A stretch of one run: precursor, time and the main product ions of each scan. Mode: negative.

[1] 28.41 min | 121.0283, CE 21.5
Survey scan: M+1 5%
72.0239 <2.6%> 94.0282 <4.3%> 121.0283 <100.0%>

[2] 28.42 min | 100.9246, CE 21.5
57.0331 <3.9%> 100.9246 <100.0%>

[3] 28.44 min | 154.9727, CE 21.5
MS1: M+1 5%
58.9900 <10.1%> 60.9856 <25.7%> 68.9943 <19.6%> 101.0371 <2.1%> 111.0439 <1.2%> 111.0803 <1.0%> 112.9843 <100.0%> 154.9725 <3.1%>

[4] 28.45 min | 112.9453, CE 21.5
59.0488 <1.9%> 68.9943 <100.0%>

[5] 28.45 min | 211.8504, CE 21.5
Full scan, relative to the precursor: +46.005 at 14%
118.9228 <9.9%> 125.8907 <1.2%> 167.1075 <2.1%> 176.8803 <1.5%> 179.8585 <100.0%> 180.8584 <49.2%> 211.8485 <16.3%>

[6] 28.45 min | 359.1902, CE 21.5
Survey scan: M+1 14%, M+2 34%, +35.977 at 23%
71.0535 <39.1%> 71.0584 <92.5%> 71.0620 <65.3%> 112.9843 <100.0%> 222.0919 <27.7%> 233.1660 <50.5%> 295.1813 <29.4%> 359.1874 <37.6%>

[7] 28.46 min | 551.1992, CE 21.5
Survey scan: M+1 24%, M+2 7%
68.9943 <10.3%> 112.9843 <100.0%>

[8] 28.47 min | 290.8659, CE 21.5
112.9843 <4.9%> 164.8881 <12.3%> 206.7669 <1.0%> 258.7428 <1.3%> 258.8759 <100.0%> 290.8662 <2.8%>

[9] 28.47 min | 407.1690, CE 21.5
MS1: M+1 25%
68.9942 <3.8%> 93.0509 <2.0%> 112.9843 <100.0%> 134.0715 <1.8%> 306.9709 <1.8%>

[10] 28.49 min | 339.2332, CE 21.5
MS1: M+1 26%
163.1115 <3.8%> 339.2331 <100.0%>

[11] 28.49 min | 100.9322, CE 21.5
57.0331 <1.9%> 100.9322 <100.0%>

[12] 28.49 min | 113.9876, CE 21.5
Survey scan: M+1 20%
57.0332 <3.8%> 59.0486 <5.6%> 68.9942 <100.0%> 69.9976 <79.3%> 72.0800 <1.4%> 97.9298 <5.0%> 113.9874 <17.0%>

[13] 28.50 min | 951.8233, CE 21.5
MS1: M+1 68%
76.9744 <68.9%> 118.9140 <71.3%> 136.9746 <75.9%> 210.8238 <86.1%> 259.7979 <73.0%> 283.7453 <100.0%> 372.1013 <74.7%>

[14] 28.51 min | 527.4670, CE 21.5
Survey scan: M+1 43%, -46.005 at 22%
72.9005 <1.9%> 82.9281 <1.5%> 112.9845 <3.2%> 158.1301 <1.6%> 212.9108 <3.5%> 241.9124 <2.7%> 371.7535 <1.6%> 435.4233 <2.5%> 527.4667 <100.0%>

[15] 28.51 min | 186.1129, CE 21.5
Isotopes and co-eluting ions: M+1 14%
57.9741 <4.0%> 61.9915 <2.2%> 69.9991 <2.3%> 76.9789 <2.3%> 115.9194 <5.3%> 125.0959 <51.0%> 140.8996 <2.6%> 141.9038 <4.3%> 142.8970 <25.0%> 158.8922 <41.3%> 169.0496 <2.4%> 186.1128 <100.0%>

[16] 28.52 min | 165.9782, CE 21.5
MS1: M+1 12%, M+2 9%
122.0322 <1.3%> 141.8204 <0.9%> 165.9781 <100.0%>

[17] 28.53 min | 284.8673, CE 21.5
112.9842 <5.0%> 158.8898 <9.4%> 252.8567 <2.0%> 252.8771 <100.0%>

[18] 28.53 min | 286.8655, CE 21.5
70.9492 <14.2%> 112.9843 <10.5%> 160.8879 <12.8%> 254.8754 <100.0%> 261.7701 <2.4%> 271.1168 <2.6%>

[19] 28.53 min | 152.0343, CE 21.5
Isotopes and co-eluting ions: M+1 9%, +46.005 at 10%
52.9877 <3.8%> 75.9990 <2.9%> 81.0590 <2.7%> 112.9843 <4.3%> 119.8985 <4.4%> 120.8956 <4.5%> 122.0361 <6.6%> 152.0342 <100.0%>

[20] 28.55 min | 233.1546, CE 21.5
83.0487 <1.3%> 97.0645 <1.3%> 100.9244 <1.3%> 112.9842 <9.2%> 116.9189 <1.3%> 120.0800 <1.2%> 137.0030 <2.1%> 138.9988 <25.5%> 157.8838 <1.9%> 158.8931 <1.6%> 159.8930 <2.7%> 176.9416 <1.3%> 188.9422 <7.4%> 200.8658 <3.1%> 200.9394 <6.7%> 201.8639 <1.8%> 201.9409 <6.8%> 201.9573 <1.3%> 233.1521 <100.0%>

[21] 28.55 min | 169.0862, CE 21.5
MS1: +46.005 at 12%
71.0488 <12.2%> 97.0645 <10.6%> 123.0804 <4.7%> 125.0596 <11.9%> 125.0959 <100.0%> 134.8636 <11.4%> 134.8940 <5.2%> 169.0860 <55.5%>

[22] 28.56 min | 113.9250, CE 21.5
57.0331 <2.9%> 59.0488 <4.2%> 68.9943 <100.0%> 69.9305 <14.3%> 69.9976 <88.4%> 70.0284 <2.2%> 97.9300 <5.6%> 113.9249 <30.4%>

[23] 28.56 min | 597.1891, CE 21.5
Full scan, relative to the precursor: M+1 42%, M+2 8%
72.0211 <2.9%> 100.9323 <13.2%> 112.9845 <14.0%> 115.9193 <48.9%> 158.9745 <100.0%> 235.2043 <3.4%> 299.1647 <3.1%> 327.2518 <3.8%> 348.6555 <3.3%> 502.0395 <3.8%>

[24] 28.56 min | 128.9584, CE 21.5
61.9868 <48.5%> 71.0539 <56.9%> 71.0591 <100.0%> 71.0623 <48.5%> 85.0279 <93.4%> 99.9242 <28.7%> 101.0230 <57.8%> 101.1214 <27.7%>

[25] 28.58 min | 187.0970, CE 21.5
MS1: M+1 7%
57.9742 <3.2%> 71.0809 <9.5%> 99.9243 <7.1%> 100.9322 <3.0%> 112.9868 <1.9%> 115.9198 <5.9%> 116.9272 <2.6%> 125.0602 <1.9%> 125.0959 <47.5%> 126.0994 <4.3%> 135.1590 <2.0%> 141.1274 <2.8%> 142.8969 <20.2%> 143.0704 <2.2%> 143.8979 <17.9%> 144.9219 <2.1%> 158.8922 <28.9%> 159.8926 <31.0%> 169.0860 <2.7%> 187.0970 <100.0%>

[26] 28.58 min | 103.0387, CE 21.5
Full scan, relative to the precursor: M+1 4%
57.0331 <100.0%> 59.0488 <32.2%> 61.9869 <23.4%> 103.0387 <21.3%>

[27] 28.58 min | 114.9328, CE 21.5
54.8980 <2.9%> 68.9943 <67.2%> 70.0893 <24.0%> 71.0123 <7.4%> 95.9341 <3.3%> 97.9299 <11.7%> 99.9245 <33.8%> 114.9328 <100.0%>

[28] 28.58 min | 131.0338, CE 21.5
61.9612 <11.4%> 61.9646 <12.5%> 61.9868 <11.0%> 85.0644 <36.8%> 87.0436 <100.0%> 99.9242 <31.3%> 113.9248 <56.3%> 131.0336 <46.9%>

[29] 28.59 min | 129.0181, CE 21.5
61.9868 <33.1%> 85.0281 <100.0%> 99.1163 <20.6%> 101.0231 <28.2%> 129.0182 <69.2%>

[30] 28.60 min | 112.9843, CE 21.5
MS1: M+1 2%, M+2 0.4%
59.0488 <2.1%> 68.9943 <100.0%> 70.1042 <1.3%> 112.9843 <10.3%>

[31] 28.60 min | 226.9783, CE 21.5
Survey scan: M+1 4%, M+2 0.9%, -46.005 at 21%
68.9942 <7.9%> 112.9843 <100.0%> 158.9753 <1.1%>

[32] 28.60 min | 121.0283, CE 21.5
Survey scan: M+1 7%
52.0501 <2.8%> 65.2529 <2.6%> 67.2237 <2.4%> 68.6483 <2.6%> 70.2838 <12.5%> 70.2882 <10.8%> 70.3115 <3.0%> 121.0282 <100.0%>

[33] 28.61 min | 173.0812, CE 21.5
59.0125 <8.3%> 61.9869 <5.0%> 69.9478 <3.6%> 71.0121 <3.2%> 76.9576 <3.9%> 78.9531 <5.9%> 99.9244 <6.5%> 111.0802 <52.5%> 112.9842 <14.5%> 116.9271 <4.9%> 127.1115 <9.7%> 128.8799 <7.6%> 129.0906 <3.4%> 129.8780 <28.1%> 136.8627 <3.4%> 154.9455 <3.9%> 155.8855 <3.9%> 173.0810 <100.0%>

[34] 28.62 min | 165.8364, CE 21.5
70.8869 <2.5%> 71.0540 <9.2%> 134.0054 <2.5%> 165.8365 <100.0%>

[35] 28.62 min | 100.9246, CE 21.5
52.0371 <2.3%> 57.0331 <4.4%> 71.0564 <8.9%> 71.0603 <5.0%> 87.8713 <1.9%> 88.0430 <2.3%> 100.9246 <100.0%>

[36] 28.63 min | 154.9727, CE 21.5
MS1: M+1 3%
58.9900 <12.1%> 60.9856 <28.0%> 68.9942 <20.0%> 101.0374 <1.7%> 111.0439 <1.1%> 112.9843 <100.0%> 154.9733 <1.9%>

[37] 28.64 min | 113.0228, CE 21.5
59.0488 <2.3%> 68.9943 <100.0%>

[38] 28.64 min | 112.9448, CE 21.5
59.0488 <2.2%> 68.9943 <100.0%>

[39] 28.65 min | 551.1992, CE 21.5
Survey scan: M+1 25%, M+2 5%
68.9942 <10.7%> 112.9843 <100.0%>

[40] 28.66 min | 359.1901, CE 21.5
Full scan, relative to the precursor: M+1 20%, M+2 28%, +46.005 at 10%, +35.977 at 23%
112.9845 <49.2%> 233.1657 <100.0%> 295.1800 <39.1%>

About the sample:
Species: Solanum lycopersicum
Acquired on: Thermo Q Exactive Plus Orbitrap
Study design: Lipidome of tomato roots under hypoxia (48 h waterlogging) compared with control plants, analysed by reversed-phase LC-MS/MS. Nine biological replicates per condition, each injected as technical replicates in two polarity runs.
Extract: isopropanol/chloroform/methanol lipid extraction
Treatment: control (no waterlogging)
Strain: Moneymaker
Method: C30 reversed phase, negative mode
Material: roots
Data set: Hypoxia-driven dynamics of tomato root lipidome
